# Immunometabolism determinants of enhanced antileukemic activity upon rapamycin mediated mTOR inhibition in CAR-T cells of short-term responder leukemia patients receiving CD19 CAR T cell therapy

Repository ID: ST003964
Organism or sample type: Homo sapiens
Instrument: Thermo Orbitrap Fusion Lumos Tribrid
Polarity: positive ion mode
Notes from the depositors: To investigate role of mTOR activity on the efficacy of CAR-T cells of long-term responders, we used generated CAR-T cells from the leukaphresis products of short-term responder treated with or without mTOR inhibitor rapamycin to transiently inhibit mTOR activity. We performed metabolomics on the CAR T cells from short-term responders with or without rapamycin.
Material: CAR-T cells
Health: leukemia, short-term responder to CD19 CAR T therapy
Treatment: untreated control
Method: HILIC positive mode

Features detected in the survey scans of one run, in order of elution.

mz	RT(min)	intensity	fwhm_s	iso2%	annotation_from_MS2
338.342	0.06	9.2e6	3	-
136.062	0.06	5.7e6	2	-	C5H6N5+
74.096	0.07	1.6e6	2	-
647.459	0.07	1.5e6	9	13
124.087	0.17	2.0e6	9	-
140.002	0.17	1.5e6	13	-
181.029	0.17	1.4e6	13	-
199.001	0.18	2.1e6	19	39
146.980	0.20	1.6e7	11	-
74.096	0.25	1.7e6	9	-
144.982	0.27	3.3e7	11	-
125.107	0.31	2.9e6	17	-	C7H13N2+
124.087	0.35	2.3e6	16	-
74.096	0.35	1.8e6	4	-
146.980	0.36	1.5e7	7	-
136.062	0.39	1.9e6	17	-	C5H6N5+
125.107	0.40	3.0e6	16	-	C7H13N2+
124.087	0.50	2.2e6	2	-
74.096	0.51	1.8e6	11	-
146.980	0.56	2.1e7	12	-
121.966	0.56	1.5e6	12	-
103.955	0.56	1.5e6	16	-
136.062	0.59	2.5e6	12	-	C5H6N5+
124.087	0.60	2.3e6	6	-
74.096	0.62	1.8e6	5	-
210.993	0.66	3.8e6	56	-
125.107	0.66	2.8e6	5	-	C7H13N2+
124.087	0.72	2.2e6	5	-
288.254	0.73	2.4e6	56	-	Lauryl diethanolamide, C16H33NO3 [M+H]+
145.985	0.73	2.1e6	62	-
74.096	0.73	1.9e6	6	-
136.062	0.74	2.9e6	9	-	C5H6N5+
83.060	0.74	2.0e6	46	-
124.087	0.76	2.2e6	4	-
252.020	0.77	1.1e7	55	-
125.107	0.77	3.0e6	11	-	C7H13N2+
144.982	0.80	5.0e7	54	-
121.966	0.81	1.5e6	14	-
124.087	0.82	2.4e6	3	-
229.004	0.82	2.2e6	56	-
